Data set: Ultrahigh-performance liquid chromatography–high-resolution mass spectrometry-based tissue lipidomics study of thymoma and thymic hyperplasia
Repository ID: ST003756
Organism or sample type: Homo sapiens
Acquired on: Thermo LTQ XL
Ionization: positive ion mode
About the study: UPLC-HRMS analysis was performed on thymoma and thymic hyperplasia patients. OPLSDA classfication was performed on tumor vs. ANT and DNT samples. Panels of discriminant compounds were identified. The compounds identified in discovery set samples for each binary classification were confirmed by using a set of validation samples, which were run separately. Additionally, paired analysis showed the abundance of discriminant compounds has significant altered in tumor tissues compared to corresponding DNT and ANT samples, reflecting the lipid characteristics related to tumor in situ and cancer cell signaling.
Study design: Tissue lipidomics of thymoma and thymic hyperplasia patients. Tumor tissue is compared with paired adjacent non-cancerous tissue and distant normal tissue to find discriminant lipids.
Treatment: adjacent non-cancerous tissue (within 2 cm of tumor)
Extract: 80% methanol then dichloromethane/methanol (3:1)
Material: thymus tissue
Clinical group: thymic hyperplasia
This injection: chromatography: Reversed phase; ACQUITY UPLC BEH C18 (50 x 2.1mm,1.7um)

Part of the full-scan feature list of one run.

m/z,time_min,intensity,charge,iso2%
844.667,13.95,1.2e4,-,-
790.697,13.95,1.2e4,-,-
858.635,13.95,1.2e4,-,-
384.331,13.95,1.1e4,-,-
788.740,13.96,1.6e4,-,-
809.651,13.98,5.5e4,1,-
787.637,13.98,5.5e4,1,-
788.701,13.98,3.3e4,-,-
787.614,13.98,2.3e4,-,-
384.336,13.98,2.0e4,-,-
893.681,13.98,2.0e4,-,-
628.601,13.98,1.8e4,1,-
946.717,13.98,1.2e4,-,-
787.810,13.98,1.1e4,-,-
198.080,13.99,2.3e4,-,-
857.631,13.99,2.1e4,-,-
1029.951,13.99,1.3e4,1,-
767.687,14.01,4.8e4,-,-
668.595,14.01,2.6e4,-,-
691.671,14.01,1.8e4,1,-
791.680,14.01,1.6e4,-,-
790.580,14.01,1.5e4,-,-
603.588,14.02,1.2e4,-,-
787.778,14.02,1.1e4,-,-
338.335,14.02,1.1e4,-,-
642.579,14.05,2.3e4,1,-
665.655,14.05,2.1e4,-,-
602.586,14.05,1.5e4,-,-
813.638,14.07,3.1e4,-,-
1003.937,14.07,1.8e4,1,-
813.558,14.07,1.7e4,-,-
273.494,14.07,1.1e4,-,-
866.661,14.08,2.7e4,1,-
812.540,14.08,1.1e4,-,-
664.587,14.10,1.7e4,-,-
814.604,14.10,1.5e4,-,-
813.658,14.11,8.9e4,-,-
814.614,14.11,1.7e4,-,-
825.662,14.11,1.4e4,-,-
789.551,14.11,1.3e4,-,-
